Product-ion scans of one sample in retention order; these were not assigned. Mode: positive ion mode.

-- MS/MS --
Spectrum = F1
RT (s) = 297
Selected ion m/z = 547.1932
mz           I
-------------------------
233.0813     16
337.1064     100
338.1083     15
339.1229     7

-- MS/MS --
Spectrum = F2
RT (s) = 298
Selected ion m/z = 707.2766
mz           I
-------------------------
203.0672     7
217.0772     8
220.1611     7
284.0281     6
288.0276     8
302.1138     9
317.1150     10
337.1036     9
338.1146     6
339.0829     6
365.1378     100
366.1406     28
367.0491     6
367.1462     11
369.2623     7
395.3670     6
409.0192     7
411.1555     8
413.0389     6
661.2379     7
672.2605     6
705.4268     7

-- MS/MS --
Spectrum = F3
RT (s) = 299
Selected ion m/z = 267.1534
mz           I
-------------------------
107.0490     78
141.0833     60
244.9019     100
249.1522     97
265.1970     60
265.2451     69

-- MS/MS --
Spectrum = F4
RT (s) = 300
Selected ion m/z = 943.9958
mz           I
-------------------------
235.1221     6
268.1422     11
269.1136     6
337.0519     9
338.1159     14
345.0626     6
393.1115     7
411.2527     10
415.1548     12
420.1739     7
485.0144     5
498.9921     10
501.0990     7
512.5721     3
560.0193     4
571.8896     9
583.2280     11
586.9132     7
646.0364     7
657.9072     3
900.4868     3
943.9899     100

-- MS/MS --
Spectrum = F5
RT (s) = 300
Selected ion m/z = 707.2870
mz           I
-------------------------
233.1007     4
295.1929     5
337.0488     5
337.1118     5
365.0162     6
365.0659     13
365.1366     100
366.1232     22
366.1451     19
367.1120     7
395.0317     8
397.1428     5

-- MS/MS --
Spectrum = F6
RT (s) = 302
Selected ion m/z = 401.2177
mz           I
-------------------------
101.0599     13
111.0379     18
112.0537     6
129.0555     50
130.0588     7
147.0650     9
163.0736     11
183.0737     6
183.1024     27
193.0835     6
201.1134     100
202.1163     9
219.1193     8
220.0880     5
255.1560     14
279.0479     5
311.1434     17
329.1606     27
330.1599     11
399.0797     6
399.2446     17
399.3099     17

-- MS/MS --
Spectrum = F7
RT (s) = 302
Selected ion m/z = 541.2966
mz           I
-------------------------
95.0162      4
112.1238     3
121.1054     4
226.0997     3
250.8950     4
265.2490     3
268.9255     3
299.9236     4
313.0510     3
328.1602     4
331.0151     3
338.0774     4
342.2822     3
383.0562     6
454.9186     3
460.1982     3
469.0901     3
501.4211     4
511.0065     3
517.0093     3
517.3053     4
541.2988     100

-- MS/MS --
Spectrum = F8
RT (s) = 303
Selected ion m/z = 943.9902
mz           I
-------------------------
267.1402     14
287.0132     17
338.1229     10
342.9213     12
365.1131     15
399.1114     6
432.4563     15
477.2057     12
487.9040     16
501.0124     10
521.1450     13
576.9872     10
627.2711     9
633.2523     12
677.9950     10
693.4162     7
769.9930     12
775.3712     13
923.4189     8
923.7745     12
926.8179     11
943.9789     100

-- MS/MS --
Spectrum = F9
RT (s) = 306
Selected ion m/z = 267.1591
mz           I
-------------------------
81.0385      100
135.1240     100
175.1092     82
245.0502     62
247.1598     73
247.1942     72
251.2082     39
263.0667     58
265.2224     61

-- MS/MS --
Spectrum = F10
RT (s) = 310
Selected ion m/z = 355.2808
mz           I
-------------------------
155.0776     24
189.0415     17
210.9963     15
222.0573     17
230.1414     23
275.1505     22
293.2106     7
303.1933     14
307.0406     19
308.8731     22
355.2788     100

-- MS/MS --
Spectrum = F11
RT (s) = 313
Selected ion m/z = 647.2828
mz           I
-------------------------
337.1060     100
437.1946     52
438.1961     15

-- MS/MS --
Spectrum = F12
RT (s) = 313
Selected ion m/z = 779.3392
mz           I
-------------------------
203.1028     4
233.0651     4
303.1273     6
340.8965     5
365.1339     16
437.1076     5
437.1937     100
438.1989     27

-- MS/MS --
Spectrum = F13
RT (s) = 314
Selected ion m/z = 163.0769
mz           I
-------------------------
105.0349     100
163.0771     89

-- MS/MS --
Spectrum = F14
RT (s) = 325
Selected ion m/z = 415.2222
mz           I
-------------------------
101.0597     30
111.0277     12
111.0461     46
112.0543     12
129.0552     47
149.0592     20
158.1347     10
169.1009     11
183.0759     12
183.0970     10
197.1127     13
199.1100     10
201.1147     100
202.1150     14
215.1309     42
217.1350     11
219.1071     11
225.1385     10
269.1849     19
287.1832     12
329.1607     13
413.2565     12

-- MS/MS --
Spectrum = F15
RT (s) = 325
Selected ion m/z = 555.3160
mz           I
-------------------------
111.0506     3
239.1172     6
240.1638     5
244.0872     3
255.0781     3
255.1275     3
269.0027     4
283.0096     3
289.1141     2
311.0308     3
325.2332     3
337.1082     8
357.1115     3
383.1724     3
386.9861     3
418.1121     3
423.0467     2
426.0093     3
469.2016     3
523.1693     3
534.9298     4
555.3115     100

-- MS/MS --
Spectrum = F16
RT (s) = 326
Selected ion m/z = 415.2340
mz           I
-------------------------
101.0622     3
105.0290     3
111.0425     12
128.9394     3
129.0576     9
147.0683     4
150.0645     8
183.0976     4
193.0956     3
197.1195     6
201.1146     15
203.0739     3
215.1270     11
216.1287     5
237.2085     3
269.1658     4
285.0525     2
293.1327     3
311.1136     3
329.1450     6
329.1778     5
415.2319     100

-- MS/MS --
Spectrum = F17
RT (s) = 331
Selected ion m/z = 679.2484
mz           I
-------------------------
337.1053     54
338.1007     6
365.1346     100
366.1367     25

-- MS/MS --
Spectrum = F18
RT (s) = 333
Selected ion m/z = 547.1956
mz           I
-------------------------
233.0826     16
337.1031     100
338.1045     27

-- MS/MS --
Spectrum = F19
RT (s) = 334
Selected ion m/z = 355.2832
mz           I
-------------------------
114.0941     36
178.1545     31
185.1160     32
215.0238     9
233.0721     100
235.0892     18
238.1386     9
281.0540     19
293.2845     23
303.1723     28
309.0060     16
313.0715     23
331.3100     19
352.3234     13
353.0999     58
353.1757     20
353.2751     31

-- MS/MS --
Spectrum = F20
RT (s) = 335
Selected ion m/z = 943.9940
mz           I
-------------------------
298.2079     9
338.0350     17
338.1194     7
361.9945     9
409.0870     7
469.1960     6
500.1593     7
567.1229     10
591.2007     10
600.9604     7
632.9630     8
678.9526     9
697.1341     6
709.1925     7
724.9116     11
730.0437     8
806.5367     7
902.9468     14
923.4524     13
924.2360     6
941.0706     7
943.9940     100

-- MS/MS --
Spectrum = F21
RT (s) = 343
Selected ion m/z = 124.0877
mz           I
-------------------------
90.9442      17
124.0873     100

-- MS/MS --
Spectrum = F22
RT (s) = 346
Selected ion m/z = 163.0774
mz           I
-------------------------
96.9729      11
105.0162     9
105.0373     26
106.0282     16
112.0371     14
163.0788     100

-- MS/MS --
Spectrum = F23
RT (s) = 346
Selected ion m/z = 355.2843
mz           I
-------------------------
95.0886      88
105.0361     69
113.0775     40
173.1210     73
179.1962     40
230.1199     60
231.1338     49
234.0670     75
297.0908     72
313.3023     59
315.1709     43
319.2636     36
326.1969     57
331.2608     25
332.1218     100
353.2712     48
353.3710     43

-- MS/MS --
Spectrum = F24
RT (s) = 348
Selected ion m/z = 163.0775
mz           I
-------------------------
105.0333     33
163.0788     100

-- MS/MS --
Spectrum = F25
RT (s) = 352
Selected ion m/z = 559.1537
mz           I
-------------------------
225.1025     8
232.0656     10
233.0426     9
233.0797     100
234.0922     23
235.0868     12
314.9702     10
321.2004     7
326.2826     12
337.1066     10
349.0678     8
349.1759     14
349.2066     10
352.2274     11
359.1810     7
392.9168     6
396.9724     9
398.2597     10
428.0331     7
493.1571     6
497.1613     9
526.1283     13

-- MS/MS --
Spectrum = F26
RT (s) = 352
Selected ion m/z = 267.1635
mz           I
-------------------------
109.1005     100
193.1350     75
207.1982     75
231.9814     29

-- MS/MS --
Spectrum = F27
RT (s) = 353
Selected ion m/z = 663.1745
mz           I
-------------------------
233.0807     7
261.0995     8
264.2769     10
313.2607     13
322.1690     22
334.3295     8
337.1017     100
338.0660     10
347.0010     12
347.1553     6
352.1213     13
353.1918     7
365.1283     27
413.0499     5
432.0834     12
448.1276     9
516.9833     7
602.3054     4
620.4175     6
632.1252     4
645.9332     7

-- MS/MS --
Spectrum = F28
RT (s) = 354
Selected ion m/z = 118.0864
mz           I
-------------------------
90.0342      15
118.0844     100

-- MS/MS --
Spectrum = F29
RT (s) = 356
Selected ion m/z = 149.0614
mz           I
-------------------------
105.0113     7
105.0325     25
149.0614     100

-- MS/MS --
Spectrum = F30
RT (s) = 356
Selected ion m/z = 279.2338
mz           I
-------------------------
95.0787      74
109.0840     94
117.0740     97
134.0952     82
137.1289     100
147.0498     58
161.0267     45
165.1211     84
165.1634     56
175.1466     87
177.1332     58
187.1544     95
227.2198     82
257.9907     53
271.0931     56
277.1985     69
277.2271     65

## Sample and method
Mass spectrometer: maXis
Method: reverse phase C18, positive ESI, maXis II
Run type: blank
Study: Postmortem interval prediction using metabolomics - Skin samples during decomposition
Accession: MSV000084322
